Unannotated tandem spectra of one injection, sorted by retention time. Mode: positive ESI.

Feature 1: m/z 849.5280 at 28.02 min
* (125.096, 1.000)
* (143.107, 0.293)
* (204.087, 0.147)
* (223.170, 0.147)
* (235.133, 0.275)
* (239.129, 0.144)
* (247.133, 0.169)
* (253.144, 0.611)
* (347.222, 0.205)
* (387.218, 0.140)
* (405.228, 0.134)
* (423.238, 0.184)
* (487.270, 0.136)
* (505.281, 0.151)

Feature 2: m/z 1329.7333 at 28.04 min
* (95.049, 0.276)
* (125.096, 0.369)
* (283.155, 0.268)
* (401.254, 0.321)
* (525.342, 0.266)
* (543.353, 0.846)
* (544.357, 0.287)
* (671.401, 0.368)
* (741.458, 0.176)
* (759.469, 0.251)
* (777.479, 0.341)
* (795.490, 0.329)
* (813.501, 1.000)
* (814.504, 0.509)

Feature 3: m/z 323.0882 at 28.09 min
* (188.070, 0.035)
* (253.056, 0.023)
* (279.059, 0.034)
* (280.066, 0.023)
* (281.048, 0.021)
* (291.059, 0.025)
* (292.067, 1.000)
* (293.071, 0.193)
* (294.062, 0.051)
* (294.077, 0.021)
* (305.171, 0.035)
* (307.054, 0.042)
* (308.061, 0.170)
* (323.085, 0.784)

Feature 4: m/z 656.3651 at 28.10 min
* (95.049, 1.000)
* (96.053, 0.074)
* (125.096, 0.068)
* (199.061, 0.042)
* (217.123, 0.059)
* (223.169, 0.033)
* (235.134, 0.116)
* (236.138, 0.030)
* (237.185, 0.030)
* (253.143, 0.212)
* (254.148, 0.040)
* (283.154, 0.048)
* (652.436, 0.033)
* (653.435, 0.045)

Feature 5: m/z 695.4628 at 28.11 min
* (95.049, 0.334)
* (96.053, 0.022)
* (239.053, 0.067)
* (283.165, 0.034)
* (311.134, 0.021)
* (418.238, 0.029)
* (427.245, 0.021)
* (436.249, 0.019)
* (445.254, 0.056)
* (445.756, 0.040)
* (446.255, 0.022)
* (509.260, 0.020)
* (679.401, 0.026)
* (695.456, 1.000)

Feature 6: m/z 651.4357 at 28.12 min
* (89.059, 0.012)
* (95.049, 0.125)
* (96.052, 0.007)
* (123.081, 0.009)
* (125.095, 0.006)
* (199.060, 0.006)
* (217.122, 0.010)
* (235.135, 0.017)
* (253.143, 0.015)
* (531.327, 0.008)
* (549.340, 0.008)
* (649.354, 0.006)
* (649.388, 0.006)
* (651.430, 1.000)

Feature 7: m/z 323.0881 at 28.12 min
* (81.070, 0.040)
* (91.054, 0.033)
* (253.056, 0.025)
* (277.045, 0.028)
* (279.059, 0.061)
* (280.063, 0.022)
* (284.296, 0.022)
* (292.067, 0.994)
* (293.071, 0.250)
* (294.066, 0.055)
* (307.055, 0.046)
* (308.062, 0.209)
* (309.063, 0.032)
* (323.086, 1.000)

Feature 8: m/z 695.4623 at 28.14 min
* (95.049, 0.214)
* (96.052, 0.018)
* (235.133, 0.016)
* (239.053, 0.041)
* (283.164, 0.018)
* (311.135, 0.015)
* (418.236, 0.017)
* (436.247, 0.014)
* (445.254, 0.039)
* (445.756, 0.026)
* (509.259, 0.020)
* (661.392, 0.017)
* (679.404, 0.021)
* (695.456, 1.000)

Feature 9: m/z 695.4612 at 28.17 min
* (95.049, 0.194)
* (96.053, 0.016)
* (235.133, 0.012)
* (239.053, 0.029)
* (253.144, 0.012)
* (283.165, 0.017)
* (293.124, 0.013)
* (311.135, 0.013)
* (418.238, 0.014)
* (445.254, 0.033)
* (445.756, 0.023)
* (661.394, 0.018)
* (679.404, 0.021)
* (695.456, 1.000)

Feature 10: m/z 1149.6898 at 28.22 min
* (125.096, 0.607)
* (253.144, 0.389)
* (401.254, 0.738)
* (507.333, 0.233)
* (523.289, 0.239)
* (525.343, 0.281)
* (543.354, 1.000)
* (544.357, 0.349)
* (671.401, 0.459)
* (672.404, 0.187)
* (777.479, 0.243)
* (795.492, 0.195)
* (813.501, 0.638)
* (814.504, 0.374)

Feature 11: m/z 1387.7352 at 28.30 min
* (125.096, 0.158)
* (401.254, 0.134)
* (543.353, 0.363)
* (544.356, 0.185)
* (671.400, 0.211)
* (759.469, 0.138)
* (777.479, 0.167)
* (795.489, 0.173)
* (796.493, 0.113)
* (813.500, 0.634)
* (814.504, 0.461)
* (815.508, 0.188)
* (1371.661, 0.115)
* (1387.723, 1.000)

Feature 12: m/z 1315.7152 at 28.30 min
* (125.096, 0.484)
* (253.144, 0.195)
* (283.154, 0.156)
* (401.254, 0.475)
* (507.332, 0.181)
* (525.342, 0.296)
* (543.353, 1.000)
* (544.357, 0.366)
* (671.401, 0.258)
* (759.468, 0.176)
* (777.479, 0.181)
* (795.490, 0.190)
* (813.500, 0.534)
* (814.503, 0.319)

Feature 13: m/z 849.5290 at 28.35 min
* (125.096, 1.000)
* (143.107, 0.357)
* (204.087, 0.233)
* (235.133, 0.254)
* (247.133, 0.195)
* (253.144, 0.582)
* (265.144, 0.161)
* (283.155, 0.154)
* (347.222, 0.214)
* (401.253, 0.155)
* (405.228, 0.168)
* (423.238, 0.163)
* (505.280, 0.167)
* (523.290, 0.151)

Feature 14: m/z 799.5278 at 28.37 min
* (125.096, 0.846)
* (189.127, 0.552)
* (209.154, 0.739)
* (217.158, 0.537)
* (235.133, 0.642)
* (235.170, 0.561)
* (245.154, 0.609)
* (253.144, 0.715)
* (263.164, 0.572)
* (297.221, 0.536)
* (327.233, 0.593)
* (345.244, 0.685)
* (439.322, 0.522)
* (457.332, 1.000)

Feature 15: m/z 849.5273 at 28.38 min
* (125.096, 1.000)
* (143.107, 0.302)
* (204.087, 0.296)
* (223.170, 0.156)
* (235.133, 0.313)
* (239.128, 0.168)
* (247.133, 0.164)
* (253.144, 0.553)
* (283.154, 0.159)
* (347.223, 0.209)
* (405.228, 0.155)
* (423.239, 0.171)
* (469.259, 0.167)
* (523.291, 0.157)

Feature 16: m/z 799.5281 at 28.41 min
* (95.049, 0.885)
* (121.065, 0.487)
* (125.096, 0.634)
* (199.148, 0.679)
* (209.154, 0.573)
* (217.159, 0.514)
* (235.132, 0.717)
* (253.144, 0.528)
* (263.165, 0.555)
* (297.222, 0.527)
* (321.242, 0.492)
* (327.233, 0.724)
* (425.216, 0.734)
* (457.332, 1.000)

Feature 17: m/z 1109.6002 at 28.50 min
* (125.096, 1.000)
* (247.133, 0.351)
* (253.144, 0.506)
* (469.259, 0.365)
* (487.270, 0.487)
* (505.282, 0.357)
* (523.291, 0.848)
* (617.371, 0.509)
* (671.401, 0.934)
* (672.405, 0.368)
* (759.469, 0.371)
* (777.479, 0.408)
* (813.500, 0.703)
* (814.504, 0.327)

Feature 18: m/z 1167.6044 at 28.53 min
* (95.049, 0.027)
* (113.061, 0.014)
* (125.096, 0.026)
* (239.163, 0.015)
* (337.238, 0.016)
* (365.232, 0.014)
* (487.269, 0.015)
* (523.286, 0.024)
* (653.389, 0.014)
* (671.398, 0.024)
* (675.371, 0.017)
* (759.469, 0.014)
* (1149.589, 0.021)
* (1167.592, 1.000)

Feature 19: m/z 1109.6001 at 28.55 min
* (125.096, 0.886)
* (253.144, 0.424)
* (487.270, 0.428)
* (505.279, 0.386)
* (523.291, 0.783)
* (599.358, 0.365)
* (617.369, 0.490)
* (671.400, 1.000)
* (672.404, 0.401)
* (741.458, 0.372)
* (759.468, 0.506)
* (777.478, 0.488)
* (813.500, 0.893)
* (814.504, 0.434)

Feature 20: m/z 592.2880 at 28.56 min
* (69.034, 0.118)
* (95.049, 0.215)
* (113.060, 1.000)
* (114.063, 0.090)
* (123.080, 0.644)
* (213.076, 0.104)
* (223.169, 0.106)
* (237.112, 0.107)
* (365.127, 0.098)
* (383.138, 0.242)
* (411.205, 0.115)
* (429.216, 0.187)
* (497.243, 0.490)
* (498.246, 0.102)

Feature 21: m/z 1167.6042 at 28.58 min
* (95.049, 0.012)
* (113.060, 0.027)
* (125.096, 0.019)
* (444.237, 0.013)
* (487.271, 0.009)
* (505.281, 0.009)
* (523.288, 0.018)
* (592.286, 0.009)
* (671.401, 0.014)
* (777.479, 0.013)
* (813.500, 0.016)
* (814.505, 0.012)
* (1149.585, 0.016)
* (1167.593, 1.000)

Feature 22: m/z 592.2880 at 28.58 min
* (95.049, 0.219)
* (113.060, 1.000)
* (123.081, 0.559)
* (213.076, 0.089)
* (221.081, 0.095)
* (223.170, 0.077)
* (237.113, 0.106)
* (365.127, 0.118)
* (383.139, 0.196)
* (411.206, 0.128)
* (429.216, 0.179)
* (443.232, 0.090)
* (497.243, 0.389)
* (498.246, 0.118)

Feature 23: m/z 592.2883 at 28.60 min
* (69.033, 0.085)
* (95.049, 0.178)
* (113.060, 1.000)
* (123.081, 0.604)
* (223.170, 0.109)
* (237.113, 0.116)
* (339.111, 0.095)
* (365.128, 0.093)
* (383.138, 0.212)
* (411.207, 0.097)
* (429.217, 0.173)
* (431.244, 0.091)
* (497.242, 0.420)
* (498.246, 0.110)

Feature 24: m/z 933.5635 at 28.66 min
* (95.050, 0.167)
* (133.085, 0.021)
* (207.139, 0.012)
* (223.170, 0.011)
* (235.132, 0.027)
* (253.142, 0.017)
* (261.148, 0.014)
* (283.153, 0.016)
* (317.174, 0.017)
* (325.276, 0.016)
* (444.238, 0.014)
* (467.195, 0.012)
* (575.219, 0.013)
* (933.555, 1.000)

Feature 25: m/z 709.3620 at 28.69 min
* (95.049, 1.000)
* (96.053, 0.116)
* (239.052, 0.104)
* (291.154, 0.140)
* (426.227, 0.485)
* (426.729, 0.238)
* (435.233, 0.749)
* (435.735, 0.379)
* (436.237, 0.109)
* (444.238, 0.649)
* (444.739, 0.370)
* (445.242, 0.136)
* (453.244, 0.108)
* (460.251, 0.174)

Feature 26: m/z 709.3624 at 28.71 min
* (95.049, 0.987)
* (291.154, 0.196)
* (417.222, 0.117)
* (426.228, 0.743)
* (426.730, 0.345)
* (427.231, 0.117)
* (435.233, 1.000)
* (435.735, 0.457)
* (436.236, 0.157)
* (444.239, 0.879)
* (444.740, 0.406)
* (445.242, 0.129)
* (453.245, 0.103)
* (460.251, 0.215)

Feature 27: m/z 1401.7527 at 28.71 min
* (125.096, 0.293)
* (401.254, 0.307)
* (543.354, 0.745)
* (544.358, 0.269)
* (671.401, 0.261)
* (777.480, 0.294)
* (795.490, 0.309)
* (813.499, 1.000)
* (814.505, 0.645)
* (815.506, 0.320)
* (1369.710, 0.769)
* (1370.713, 0.620)
* (1371.711, 0.254)
* (1401.739, 0.927)

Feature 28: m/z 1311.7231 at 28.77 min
* (125.096, 0.587)
* (283.154, 0.223)
* (401.254, 0.389)
* (507.333, 0.202)
* (523.291, 0.200)
* (525.343, 0.300)
* (543.354, 0.982)
* (544.357, 0.323)
* (671.401, 0.487)
* (759.469, 0.298)
* (777.479, 0.383)
* (795.490, 0.390)
* (813.501, 1.000)
* (814.504, 0.480)

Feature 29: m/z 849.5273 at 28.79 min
* (113.096, 0.163)
* (125.096, 1.000)
* (143.107, 0.273)
* (204.087, 0.401)
* (223.169, 0.239)
* (235.133, 0.321)
* (239.129, 0.176)
* (247.133, 0.167)
* (253.144, 0.706)
* (347.222, 0.238)
* (387.218, 0.157)
* (401.254, 0.156)
* (423.238, 0.194)
* (469.259, 0.169)

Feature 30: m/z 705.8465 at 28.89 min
* (95.049, 1.000)
* (96.053, 0.076)
* (383.138, 0.066)
* (417.222, 0.034)
* (426.227, 0.092)
* (426.729, 0.054)
* (429.217, 0.028)
* (435.233, 0.121)
* (435.735, 0.061)
* (444.238, 0.108)
* (444.741, 0.045)
* (453.242, 0.029)
* (497.243, 0.054)
* (624.197, 0.085)

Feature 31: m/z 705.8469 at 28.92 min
* (95.049, 1.000)
* (96.052, 0.069)
* (383.138, 0.063)
* (417.223, 0.053)
* (417.724, 0.027)
* (426.228, 0.100)
* (426.729, 0.059)
* (429.217, 0.025)
* (435.233, 0.126)
* (435.734, 0.052)
* (444.238, 0.123)
* (444.741, 0.050)
* (497.243, 0.059)
* (624.197, 0.086)

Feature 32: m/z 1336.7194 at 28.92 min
* (95.049, 0.360)
* (125.096, 0.434)
* (523.290, 0.201)
* (617.370, 0.220)
* (671.401, 0.511)
* (672.404, 0.208)
* (741.458, 0.265)
* (759.469, 0.426)
* (760.471, 0.211)
* (777.479, 0.427)
* (778.483, 0.202)
* (795.490, 0.311)
* (813.500, 1.000)
* (814.504, 0.500)

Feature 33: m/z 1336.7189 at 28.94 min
* (95.049, 0.421)
* (125.096, 0.466)
* (523.291, 0.200)
* (617.369, 0.216)
* (671.401, 0.548)
* (672.405, 0.221)
* (741.458, 0.286)
* (759.469, 0.426)
* (760.472, 0.232)
* (777.480, 0.451)
* (778.483, 0.228)
* (795.490, 0.353)
* (813.501, 1.000)
* (814.504, 0.524)

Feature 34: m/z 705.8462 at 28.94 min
* (95.049, 1.000)
* (96.053, 0.063)
* (383.138, 0.055)
* (417.223, 0.048)
* (426.228, 0.091)
* (426.730, 0.040)
* (429.217, 0.028)
* (435.233, 0.135)
* (435.735, 0.051)
* (444.239, 0.131)
* (444.740, 0.057)
* (497.242, 0.067)
* (624.198, 0.093)
* (625.201, 0.027)

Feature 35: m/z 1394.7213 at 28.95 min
* (95.049, 0.148)
* (125.096, 0.154)
* (671.401, 0.106)
* (741.458, 0.098)
* (759.469, 0.152)
* (760.473, 0.103)
* (777.479, 0.161)
* (778.482, 0.109)
* (795.490, 0.115)
* (796.492, 0.076)
* (813.501, 0.321)
* (814.504, 0.217)
* (815.506, 0.084)
* (1394.708, 1.000)

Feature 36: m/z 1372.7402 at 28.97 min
* (95.049, 0.372)
* (125.096, 0.421)
* (635.379, 0.194)
* (671.401, 0.493)
* (672.405, 0.179)
* (723.446, 0.177)
* (741.458, 0.283)
* (759.469, 0.431)
* (760.471, 0.210)
* (777.479, 0.452)
* (778.482, 0.223)
* (795.489, 0.327)
* (813.500, 1.000)
* (814.504, 0.530)

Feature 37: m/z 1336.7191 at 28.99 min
* (95.049, 0.371)
* (125.096, 0.412)
* (523.290, 0.210)
* (543.353, 0.280)
* (671.400, 0.492)
* (741.458, 0.287)
* (759.468, 0.414)
* (760.472, 0.231)
* (777.479, 0.463)
* (778.482, 0.241)
* (795.489, 0.362)
* (796.493, 0.236)
* (813.501, 1.000)
* (814.504, 0.535)

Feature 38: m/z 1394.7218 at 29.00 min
* (95.049, 0.244)
* (125.096, 0.248)
* (543.353, 0.289)
* (671.400, 0.271)
* (741.457, 0.169)
* (759.468, 0.241)
* (760.472, 0.153)
* (777.479, 0.267)
* (778.483, 0.155)
* (795.489, 0.233)
* (813.499, 0.789)
* (814.503, 0.436)
* (815.506, 0.154)
* (1394.706, 1.000)

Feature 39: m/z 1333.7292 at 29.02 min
* (95.049, 0.280)
* (125.096, 0.268)
* (253.144, 0.255)
* (525.343, 0.256)
* (543.354, 0.405)
* (671.401, 0.312)
* (741.459, 0.312)
* (759.468, 0.478)
* (777.478, 0.547)
* (778.483, 0.271)
* (795.490, 0.555)
* (796.494, 0.276)
* (813.500, 1.000)
* (814.503, 0.494)

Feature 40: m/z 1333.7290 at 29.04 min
* (95.049, 0.245)
* (125.096, 0.270)
* (253.144, 0.293)
* (489.321, 0.249)
* (525.344, 0.299)
* (543.353, 0.461)
* (741.458, 0.308)
* (759.469, 0.448)
* (777.480, 0.541)
* (778.483, 0.282)
* (795.490, 0.601)
* (796.494, 0.297)
* (813.500, 1.000)
* (814.504, 0.500)

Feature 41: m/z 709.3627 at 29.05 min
* (95.049, 1.000)
* (96.053, 0.087)
* (291.154, 0.128)
* (417.221, 0.107)
* (426.227, 0.684)
* (426.729, 0.317)
* (427.231, 0.090)
* (435.232, 0.875)
* (435.735, 0.394)
* (436.235, 0.107)
* (444.238, 0.721)
* (444.739, 0.319)
* (445.241, 0.161)
* (460.252, 0.138)

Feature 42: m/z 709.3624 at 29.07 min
* (95.049, 0.976)
* (96.052, 0.081)
* (291.154, 0.154)
* (417.222, 0.097)
* (426.227, 0.638)
* (426.729, 0.409)
* (427.231, 0.133)
* (435.233, 1.000)
* (435.735, 0.495)
* (436.236, 0.171)
* (444.238, 0.928)
* (444.739, 0.482)
* (445.241, 0.178)
* (460.252, 0.140)

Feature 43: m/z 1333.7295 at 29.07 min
* (253.144, 0.354)
* (283.154, 0.241)
* (489.322, 0.262)
* (507.332, 0.305)
* (525.343, 0.447)
* (543.354, 0.532)
* (741.458, 0.374)
* (759.469, 0.487)
* (777.479, 0.599)
* (778.483, 0.294)
* (795.490, 0.704)
* (796.494, 0.346)
* (813.501, 1.000)
* (814.504, 0.504)

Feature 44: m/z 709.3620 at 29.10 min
* (95.049, 0.992)
* (96.052, 0.089)
* (291.154, 0.135)
* (417.223, 0.114)
* (426.228, 0.706)
* (426.729, 0.319)
* (427.230, 0.098)
* (435.233, 1.000)
* (435.735, 0.499)
* (436.236, 0.145)
* (444.238, 0.901)
* (444.740, 0.385)
* (445.241, 0.125)
* (460.252, 0.137)

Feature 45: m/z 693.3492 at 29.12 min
* (89.060, 0.078)
* (95.049, 1.000)
* (96.053, 0.057)
* (103.075, 0.038)
* (235.133, 0.038)
* (253.145, 0.041)
* (426.230, 0.052)
* (435.234, 0.060)
* (444.239, 0.088)
* (444.738, 0.039)
* (453.241, 0.042)
* (462.249, 0.180)
* (462.750, 0.083)
* (463.251, 0.050)

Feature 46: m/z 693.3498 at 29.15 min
* (89.059, 0.050)
* (95.049, 1.000)
* (96.052, 0.069)
* (103.076, 0.036)
* (239.053, 0.051)
* (253.144, 0.053)
* (283.155, 0.050)
* (426.227, 0.057)
* (426.729, 0.035)
* (435.234, 0.060)
* (444.238, 0.038)
* (462.249, 0.101)
* (551.504, 0.039)
* (579.345, 0.038)

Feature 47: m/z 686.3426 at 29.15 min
* (95.049, 1.000)
* (96.052, 0.055)
* (217.122, 0.040)
* (235.133, 0.059)
* (239.052, 0.235)
* (253.144, 0.049)
* (283.153, 0.078)
* (435.233, 0.041)
* (444.237, 0.053)
* (453.244, 0.122)
* (453.745, 0.059)
* (521.201, 0.076)
* (683.435, 0.141)
* (684.438, 0.127)

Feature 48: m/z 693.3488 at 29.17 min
* (89.060, 0.069)
* (95.049, 1.000)
* (96.053, 0.097)
* (103.075, 0.036)
* (235.133, 0.042)
* (253.144, 0.050)
* (426.227, 0.084)
* (426.729, 0.037)
* (435.233, 0.058)
* (444.238, 0.058)
* (444.738, 0.047)
* (453.245, 0.052)
* (462.247, 0.064)
* (579.344, 0.039)

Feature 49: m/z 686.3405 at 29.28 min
* (89.060, 0.062)
* (95.049, 1.000)
* (96.052, 0.073)
* (239.053, 0.097)
* (253.142, 0.083)
* (426.229, 0.133)
* (435.233, 0.089)
* (444.237, 0.156)
* (453.243, 0.344)
* (453.745, 0.172)
* (454.248, 0.106)
* (525.238, 0.076)
* (683.434, 0.277)
* (684.438, 0.200)

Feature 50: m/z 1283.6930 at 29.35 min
* (95.049, 0.243)
* (125.096, 0.474)
* (255.123, 0.183)
* (401.254, 0.279)
* (523.291, 0.291)
* (543.353, 0.578)
* (671.401, 0.598)
* (672.404, 0.230)
* (741.459, 0.216)
* (759.469, 0.280)
* (777.479, 0.310)
* (795.490, 0.329)
* (813.500, 1.000)
* (814.504, 0.489)

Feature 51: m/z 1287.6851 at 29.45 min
* (125.096, 0.582)
* (253.143, 0.219)
* (401.254, 0.510)
* (507.333, 0.211)
* (525.343, 0.309)
* (543.353, 1.000)
* (544.357, 0.356)
* (671.401, 0.299)
* (672.405, 0.156)
* (759.469, 0.171)
* (777.480, 0.204)
* (795.490, 0.171)
* (813.500, 0.577)
* (814.503, 0.315)

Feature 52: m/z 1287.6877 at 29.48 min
* (125.096, 0.527)
* (253.143, 0.204)
* (401.254, 0.489)
* (489.322, 0.128)
* (507.332, 0.204)
* (525.342, 0.291)
* (543.353, 1.000)
* (544.356, 0.332)
* (671.401, 0.289)
* (759.468, 0.179)
* (777.479, 0.183)
* (795.489, 0.159)
* (813.500, 0.537)
* (814.503, 0.281)

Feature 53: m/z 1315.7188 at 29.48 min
* (125.096, 0.474)
* (253.144, 0.321)
* (401.254, 0.410)
* (507.332, 0.239)
* (525.343, 0.332)
* (543.353, 1.000)
* (544.357, 0.359)
* (671.400, 0.275)
* (741.458, 0.194)
* (759.469, 0.265)
* (777.479, 0.289)
* (795.489, 0.295)
* (813.500, 0.713)
* (814.504, 0.314)

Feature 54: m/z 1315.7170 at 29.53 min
* (125.096, 0.458)
* (253.144, 0.346)
* (401.254, 0.369)
* (507.332, 0.212)
* (525.343, 0.322)
* (543.353, 1.000)
* (544.357, 0.337)
* (671.401, 0.264)
* (741.458, 0.200)
* (759.469, 0.290)
* (777.479, 0.307)
* (795.490, 0.322)
* (813.500, 0.681)
* (814.504, 0.328)

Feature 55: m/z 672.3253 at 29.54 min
* (95.049, 1.000)
* (96.052, 0.066)
* (125.096, 0.060)
* (235.133, 0.083)
* (253.144, 0.143)
* (283.154, 0.059)
* (426.227, 0.069)
* (435.233, 0.120)
* (435.734, 0.052)
* (444.238, 0.155)
* (444.738, 0.060)
* (453.243, 0.371)
* (453.745, 0.185)
* (454.247, 0.057)

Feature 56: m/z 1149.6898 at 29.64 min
* (95.050, 0.328)
* (125.096, 0.942)
* (223.170, 0.384)
* (253.144, 0.868)
* (283.155, 0.347)
* (347.221, 0.369)
* (401.254, 0.694)
* (523.289, 0.419)
* (525.343, 0.330)
* (543.353, 1.000)
* (544.357, 0.407)
* (671.401, 0.522)
* (813.500, 0.741)
* (814.503, 0.365)

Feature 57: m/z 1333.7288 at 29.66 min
* (125.096, 0.218)
* (253.144, 0.274)
* (489.322, 0.217)
* (523.291, 0.236)
* (525.343, 0.280)
* (543.353, 0.644)
* (544.356, 0.241)
* (561.364, 0.658)
* (671.401, 0.301)
* (759.469, 0.288)
* (777.479, 0.353)
* (795.489, 0.398)
* (813.500, 1.000)
* (814.504, 0.503)

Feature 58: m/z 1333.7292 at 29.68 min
* (253.144, 0.349)
* (507.332, 0.257)
* (523.290, 0.281)
* (525.343, 0.354)
* (543.353, 0.727)
* (544.357, 0.263)
* (561.363, 0.870)
* (562.367, 0.297)
* (671.401, 0.331)
* (759.469, 0.304)
* (777.479, 0.393)
* (795.489, 0.412)
* (813.500, 1.000)
* (814.504, 0.458)

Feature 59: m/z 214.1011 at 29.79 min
* (84.959, 0.025)
* (157.065, 0.022)
* (171.081, 0.052)
* (181.029, 0.029)
* (181.065, 0.054)
* (183.080, 0.022)
* (184.052, 0.030)
* (184.088, 0.054)
* (185.096, 0.034)
* (187.124, 0.031)
* (199.076, 1.000)
* (200.082, 0.327)
* (201.086, 0.048)
* (214.099, 0.079)

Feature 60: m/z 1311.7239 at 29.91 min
* (125.096, 0.542)
* (253.144, 0.198)
* (401.254, 0.377)
* (507.332, 0.198)
* (525.343, 0.317)
* (543.353, 1.000)
* (544.357, 0.323)
* (671.401, 0.353)
* (741.458, 0.181)
* (759.469, 0.275)
* (777.479, 0.330)
* (795.490, 0.291)
* (813.501, 0.822)
* (814.504, 0.398)

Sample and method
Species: Nocardia
MS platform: maXis
Preparation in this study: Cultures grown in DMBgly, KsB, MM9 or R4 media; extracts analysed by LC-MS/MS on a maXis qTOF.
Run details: strain: IFM0406; medium: MM9
Study: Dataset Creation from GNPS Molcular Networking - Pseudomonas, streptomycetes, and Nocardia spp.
